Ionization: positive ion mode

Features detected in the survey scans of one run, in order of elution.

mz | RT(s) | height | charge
515.050 | 176 | 4.7e3 | -
503.860 | 176 | 4.6e3 | -
504.056 | 176 | 3.9e3 | -
515.250 | 176 | 3.8e3 | -
633.821 | 177 | 1.3e4 | 2
507.657 | 177 | 7.5e3 | -
507.859 | 177 | 5.0e3 | -
620.793 | 177 | 4.5e3 | -
236.070 | 177 | 3.7e3 | -
448.212 | 177 | 1.5e4 | 3
255.945 | 177 | 1.4e4 | -
563.280 | 177 | 1.1e4 | 2
671.812 | 177 | 4.2e3 | 2
257.975 | 178 | 4.9e3 | -
569.311 | 178 | 7.7e3 | -
564.357 | 179 | 1.3e4 | 1
360.209 | 179 | 3.6e3 | -
374.228 | 179 | 4.2e3 | -
613.333 | 179 | 3.8e3 | -
459.230 | 179 | 2.4e4 | 2
459.482 | 179 | 2.3e4 | -
666.350 | 179 | 1.5e4 | -
612.316 | 179 | 1.5e4 | -
611.968 | 179 | 9.9e3 | -
666.948 | 179 | 6.3e3 | -
459.981 | 179 | 6.0e3 | -
612.636 | 179 | 5.1e3 | -
325.644 | 179 | 4.8e3 | 2
555.793 | 179 | 4.6e3 | -
555.290 | 179 | 4.4e3 | 3
832.931 | 179 | 4.2e3 | -
666.746 | 180 | 9.5e3 | -
666.151 | 180 | 8.9e3 | -
265.223 | 180 | 1.8e4 | 2
218.974 | 180 | 4.4e3 | -
783.357 | 181 | 1.3e4 | -
257.979 | 181 | 5.1e3 | -
535.233 | 181 | 4.6e3 | -
362.890 | 181 | 3.0e4 | -
88.953 | 181 | 2.3e4 | -
316.055 | 181 | 1.9e4 | -
198.940 | 181 | 1.8e4 | -
318.879 | 181 | 1.3e4 | -
188.919 | 181 | 1.3e4 | -
231.908 | 181 | 8.7e3 | -
100.111 | 181 | 8.6e3 | -
280.095 | 181 | 8.5e3 | -
120.080 | 181 | 7.6e3 | -
77.038 | 181 | 5.9e3 | -
167.013 | 181 | 1.8e4 | -
126.995 | 181 | 4.7e3 | -
783.855 | 182 | 2.2e4 | 2
535.558 | 182 | 1.0e4 | 3
608.383 | 182 | 8.7e3 | -
613.339 | 182 | 4.8e3 | -
257.975 | 183 | 5.1e3 | -
526.553 | 183 | 4.2e3 | -
526.306 | 183 | 3.7e3 | 2
126.990 | 183 | 4.8e3 | -
587.542 | 183 | 5.4e3 | 2
588.293 | 183 | 3.7e3 | -
540.040 | 184 | 4.1e3 | 2
540.288 | 184 | 3.8e3 | -
481.238 | 185 | 3.7e3 | -
491.731 | 185 | 7.4e3 | 2
491.260 | 185 | 5.5e3 | 3
556.990 | 185 | 4.4e3 | 3
326.067 | 185 | 4.2e3 | -
336.166 | 185 | 4.1e3 | -
505.590 | 186 | 8.0e3 | 3
726.340 | 187 | 1.9e4 | 2
243.206 | 187 | 1.6e4 | 1
497.214 | 187 | 7.1e3 | 3
506.523 | 187 | 4.9e3 | 2
326.825 | 187 | 6.2e3 | 3
489.735 | 187 | 4.6e3 | 2
273.166 | 189 | 1.5e4 | 1
545.252 | 189 | 5.1e3 | -
218.977 | 189 | 4.1e3 | -
545.004 | 189 | 4.0e3 | 2
713.687 | 189 | 1.9e4 | 3
713.421 | 189 | 9.5e3 | -
272.933 | 189 | 8.5e3 | -
464.019 | 189 | 3.6e3 | 2
260.185 | 189 | 2.1e4 | -
229.142 | 189 | 1.3e4 | -
791.859 | 189 | 7.0e3 | 2
528.576 | 189 | 4.5e3 | 3
622.326 | 189 | 4.3e3 | -
229.139 | 190 | 1.4e4 | 1
217.107 | 190 | 8.2e3 | -
439.701 | 190 | 4.5e3 | -
173.080 | 190 | 4.3e3 | -
622.124 | 190 | 4.2e3 | -
460.254 | 190 | 4.9e3 | -
257.979 | 190 | 4.7e3 | -
840.454 | 190 | 3.9e3 | -
139.987 | 191 | 5.6e3 | -
729.214 | 191 | 5.1e3 | -
574.313 | 192 | 4.2e3 | -
729.048 | 192 | 3.9e3 | 3
574.066 | 192 | 3.6e3 | -
257.975 | 192 | 4.5e3 | -
188.069 | 192 | 4.8e3 | -
185.115 | 193 | 4.7e3 | -
272.936 | 193 | 7.6e3 | -
629.333 | 193 | 5.8e3 | -
581.642 | 193 | 4.2e3 | 3
629.075 | 193 | 3.9e3 | 2
431.709 | 194 | 4.1e3 | -
257.979 | 195 | 4.3e3 | -
860.462 | 195 | 3.9e3 | -
645.591 | 195 | 7.2e3 | 2
645.345 | 195 | 5.6e3 | 2
259.203 | 196 | 2.4e4 | -
203.063 | 196 | 1.2e4 | 1
622.344 | 196 | 5.1e3 | 2
666.343 | 196 | 4.1e3 | 2
553.782 | 197 | 1.4e4 | 2
553.532 | 197 | 1.1e4 | 2
737.704 | 197 | 5.8e3 | 3
256.168 | 197 | 4.0e3 | -
631.338 | 198 | 4.0e3 | -
299.109 | 198 | 2.3e4 | 1
315.076 | 198 | 4.2e3 | -
234.147 | 199 | 2.1e4 | -
910.281 | 199 | 4.7e3 | -
732.586 | 199 | 4.6e3 | 2
732.840 | 199 | 4.5e3 | -
976.446 | 199 | 4.2e3 | 3
909.942 | 199 | 7.4e3 | -
819.050 | 199 | 1.1e4 | -
830.590 | 199 | 7.5e3 | -
910.053 | 199 | 7.2e3 | -
870.011 | 199 | 6.6e3 | -
725.184 | 199 | 6.4e3 | -
869.614 | 199 | 6.3e3 | -
909.824 | 199 | 6.1e3 | -
682.794 | 199 | 5.2e3 | -
939.738 | 200 | 1.7e4 | -
185.114 | 200 | 1.6e4 | -
725.017 | 200 | 6.6e3 | -
769.795 | 200 | 6.1e3 | -
907.032 | 200 | 5.9e3 | -
766.936 | 200 | 5.2e3 | -
906.824 | 200 | 4.9e3 | 1
712.370 | 200 | 4.4e3 | -
752.396 | 200 | 4.3e3 | -
944.291 | 200 | 3.8e3 | -
857.467 | 200 | 3.6e3 | -
846.272 | 200 | 2.7e4 | -
939.851 | 200 | 2.1e4 | -
651.133 | 200 | 1.9e4 | -
651.287 | 200 | 1.0e4 | -
766.778 | 200 | 9.2e3 | -
756.029 | 200 | 7.8e3 | -
849.859 | 200 | 7.5e3 | -
830.429 | 200 | 6.8e3 | 3
771.239 | 200 | 5.3e3 | -
944.069 | 200 | 4.3e3 | -
714.060 | 200 | 4.2e3 | -
907.430 | 200 | 4.0e3 | -
650.980 | 200 | 2.4e4 | -
769.613 | 200 | 1.7e4 | -
772.695 | 200 | 6.5e3 | -
907.233 | 200 | 4.5e3 | -
664.678 | 200 | 4.3e3 | -
848.265 | 200 | 4.2e3 | -
713.944 | 200 | 3.9e3 | -
858.410 | 201 | 5.0e3 | -
858.610 | 201 | 4.6e3 | -
713.836 | 201 | 3.7e3 | 3
846.569 | 201 | 6.0e3 | -
910.170 | 201 | 4.9e3 | -
858.209 | 201 | 4.9e3 | -
848.164 | 201 | 4.5e3 | -
715.345 | 201 | 4.3e3 | 3
895.620 | 201 | 4.0e3 | -
895.818 | 201 | 3.6e3 | -
939.960 | 201 | 2.2e4 | -
240.150 | 201 | 2.1e4 | 1
231.907 | 201 | 6.5e3 | -
694.170 | 201 | 4.5e3 | 3
940.519 | 201 | 4.1e3 | -
940.185 | 201 | 1.6e4 | -
536.280 | 201 | 9.8e3 | 2
832.799 | 201 | 6.9e3 | -
832.597 | 201 | 6.1e3 | -
832.998 | 201 | 5.2e3 | -
870.413 | 201 | 4.2e3 | -
694.336 | 201 | 4.2e3 | -
833.195 | 201 | 3.7e3 | -
940.073 | 202 | 1.9e4 | -
940.299 | 202 | 1.1e4 | -
940.406 | 202 | 6.7e3 | -
725.352 | 202 | 4.9e3 | -
870.209 | 202 | 4.8e3 | -
725.174 | 202 | 4.6e3 | 3
594.545 | 202 | 1.1e4 | 2
792.060 | 202 | 4.6e3 | 3
257.975 | 202 | 4.5e3 | -
255.942 | 202 | 1.2e4 | -
942.395 | 202 | 1.0e4 | 2
594.294 | 202 | 8.7e3 | 2
641.248 | 202 | 5.0e3 | 3
998.563 | 203 | 5.5e3 | -
998.691 | 203 | 5.4e3 | -
341.131 | 203 | 3.8e3 | -
786.666 | 203 | 3.9e3 | -
829.679 | 203 | 3.8e3 | -
819.692 | 204 | 2.9e4 | 2
656.156 | 204 | 2.8e4 | -
656.356 | 204 | 1.8e4 | -
655.756 | 204 | 1.7e4 | -
819.440 | 204 | 1.6e4 | 2
830.355 | 204 | 1.1e4 | -
830.457 | 204 | 1.0e4 | -
830.667 | 204 | 9.6e3 | -
656.557 | 204 | 9.6e3 | -
663.746 | 204 | 9.3e3 | 1
663.545 | 204 | 9.2e3 | -
754.962 | 204 | 9.2e3 | -
922.506 | 204 | 7.9e3 | -
922.617 | 204 | 7.1e3 | -
663.942 | 204 | 6.5e3 | -
663.343 | 204 | 6.2e3 | 1
786.919 | 204 | 6.0e3 | 2
922.837 | 204 | 5.0e3 | -
664.145 | 204 | 3.9e3 | -
922.958 | 204 | 3.8e3 | -
726.664 | 204 | 3.7e3 | 2
553.291 | 204 | 3.6e3 | -
922.394 | 204 | 6.1e3 | 3
663.953 | 204 | 5.6e3 | -
829.429 | 204 | 5.0e3 | -
732.390 | 205 | 7.6e3 | -
732.137 | 205 | 4.2e3 | 2
614.326 | 205 | 4.6e3 | 2
614.576 | 205 | 4.7e3 | 2
203.063 | 206 | 1.5e4 | 1
805.784 | 206 | 4.1e3 | -
388.194 | 206 | 3.9e3 | 2
805.387 | 206 | 6.9e3 | -
805.591 | 206 | 6.1e3 | -
842.396 | 206 | 4.7e3 | -
257.979 | 206 | 3.9e3 | -
842.599 | 206 | 5.6e3 | -
842.804 | 206 | 4.8e3 | -
843.000 | 206 | 3.6e3 | -
805.181 | 207 | 4.5e3 | -
255.942 | 208 | 1.2e4 | -
580.971 | 208 | 6.6e3 | 3
218.148 | 208 | 5.1e3 | -
199.188 | 208 | 4.7e3 | -
760.407 | 208 | 3.8e3 | 2
304.247 | 209 | 9.9e3 | -
720.793 | 209 | 4.0e3 | -
692.334 | 209 | 4.4e3 | -
236.999 | 210 | 5.8e3 | -
331.208 | 210 | 9.1e3 | -
692.852 | 210 | 5.6e3 | -
693.103 | 210 | 5.3e3 | -
98.984 | 211 | 5.6e3 | -
167.548 | 211 | 5.2e3 | -
646.090 | 211 | 5.0e3 | 2
554.488 | 211 | 4.1e3 | -
88.953 | 211 | 2.4e4 | -
188.919 | 211 | 1.2e4 | -
231.907 | 211 | 8.7e3 | -
273.955 | 211 | 7.5e3 | -
280.095 | 211 | 6.7e3 | -
100.111 | 211 | 5.2e3 | -
184.002 | 211 | 1.5e4 | -
645.844 | 211 | 3.9e3 | 2
255.945 | 212 | 1.5e4 | -
171.148 | 213 | 2.6e4 | 1
620.255 | 213 | 6.5e3 | 2
760.587 | 213 | 5.0e3 | -
712.383 | 213 | 2.4e4 | 1
712.721 | 213 | 1.4e4 | -
713.049 | 213 | 6.8e3 | -
760.577 | 213 | 5.0e3 | -
710.984 | 213 | 8.5e3 | -
711.179 | 213 | 6.4e3 | -
888.727 | 213 | 5.1e3 | -
257.979 | 213 | 4.2e3 | -
866.930 | 213 | 3.7e3 | 2
679.175 | 214 | 2.7e4 | -
686.161 | 214 | 2.3e4 | -
686.361 | 214 | 2.1e4 | -
857.452 | 214 | 1.6e4 | 2
857.700 | 214 | 1.4e4 | -
686.562 | 214 | 1.4e4 | -
685.961 | 214 | 1.3e4 | 1
572.137 | 214 | 8.9e3 | -
571.972 | 214 | 8.8e3 | 3
815.438 | 214 | 8.4e3 | -
853.709 | 214 | 8.1e3 | -
686.765 | 214 | 7.8e3 | -
857.198 | 214 | 7.6e3 | 1
853.456 | 214 | 6.7e3 | 1
786.917 | 214 | 6.6e3 | 2
683.168 | 214 | 6.4e3 | -
787.170 | 214 | 6.1e3 | -
682.965 | 214 | 5.4e3 | -
888.477 | 214 | 5.2e3 | 2
733.638 | 214 | 5.2e3 | 2
711.382 | 214 | 5.0e3 | -
693.750 | 214 | 4.9e3 | -
683.369 | 214 | 4.7e3 | -
689.877 | 214 | 4.7e3 | -
572.472 | 214 | 4.3e3 | -
710.784 | 214 | 4.1e3 | 1
867.191 | 214 | 4.1e3 | -
853.203 | 214 | 3.8e3 | -
854.208 | 214 | 3.6e3 | -
815.190 | 214 | 6.6e3 | 2
693.950 | 214 | 4.5e3 | -
571.803 | 214 | 4.5e3 | -
814.941 | 214 | 4.0e3 | -
649.263 | 214 | 4.8e3 | 2
273.951 | 215 | 4.3e3 | -
706.867 | 216 | 4.9e3 | 2
613.334 | 216 | 4.8e3 | 1
760.659 | 216 | 2.7e4 | 2
760.411 | 216 | 1.6e4 | 2
695.882 | 216 | 1.1e4 | 2
476.908 | 216 | 7.2e3 | 3
714.854 | 216 | 6.5e3 | -
616.319 | 216 | 6.4e3 | -
770.150 | 216 | 5.9e3 | 2
716.387 | 216 | 4.3e3 | -
769.893 | 216 | 4.1e3 | 2
616.724 | 216 | 3.7e3 | -
231.910 | 216 | 6.2e3 | -
616.125 | 216 | 4.0e3 | -
255.942 | 217 | 1.3e4 | -
236.164 | 217 | 5.8e3 | -
607.550 | 217 | 4.8e3 | 2
607.302 | 217 | 4.4e3 | 2
282.903 | 217 | 3.7e3 | -
149.058 | 217 | 1.6e4 | 1
199.130 | 217 | 6.4e3 | -
217.104 | 217 | 5.1e3 | -
295.049 | 217 | 5.0e3 | -
656.058 | 218 | 8.0e3 | -
655.810 | 218 | 5.7e3 | 2
861.424 | 218 | 1.3e4 | 3
525.051 | 218 | 6.9e3 | -
231.904 | 218 | 6.0e3 | -
312.151 | 218 | 5.7e3 | -
525.257 | 218 | 5.7e3 | -
524.856 | 218 | 4.9e3 | -
525.455 | 218 | 4.1e3 | -
736.395 | 218 | 4.7e3 | -
126.991 | 219 | 4.9e3 | -
736.650 | 219 | 4.6e3 | -
786.427 | 219 | 4.1e3 | 3
788.930 | 219 | 1.6e4 | 1
789.178 | 219 | 1.4e4 | -
788.681 | 219 | 9.3e3 | 2
331.203 | 219 | 5.1e3 | -
257.975 | 219 | 4.5e3 | -
768.419 | 219 | 4.3e3 | -
168.024 | 220 | 4.2e3 | -
272.933 | 220 | 9.0e3 | -
917.496 | 220 | 4.4e3 | -
892.472 | 221 | 1.4e4 | -
764.410 | 221 | 8.1e3 | -
917.091 | 221 | 7.5e3 | -
741.067 | 221 | 7.5e3 | 3
889.075 | 221 | 7.4e3 | -
917.295 | 221 | 7.0e3 | -
743.391 | 221 | 6.2e3 | 1
747.212 | 221 | 5.7e3 | -
764.751 | 221 | 5.2e3 | -
764.243 | 221 | 5.2e3 | 3
892.867 | 221 | 5.1e3 | -
899.858 | 221 | 5.0e3 | -
747.616 | 221 | 4.1e3 | -
750.052 | 221 | 4.0e3 | -
637.908 | 221 | 3.6e3 | -
687.355 | 221 | 3.6e3 | -
737.069 | 221 | 2.8e4 | 1
885.284 | 221 | 2.6e4 | -
884.281 | 221 | 2.6e4 | -
743.731 | 221 | 2.0e4 | -
743.559 | 221 | 1.6e4 | 3
892.269 | 221 | 1.6e4 | -
744.060 | 221 | 1.1e4 | -
892.069 | 221 | 1.1e4 | -
892.672 | 221 | 9.3e3 | -
889.275 | 221 | 6.3e3 | -
637.769 | 221 | 6.1e3 | -
740.899 | 221 | 5.9e3 | 3
747.220 | 221 | 5.7e3 | -
637.483 | 221 | 5.6e3 | -
916.885 | 221 | 5.2e3 | -
891.863 | 221 | 5.0e3 | -
632.199 | 221 | 4.8e3 | -
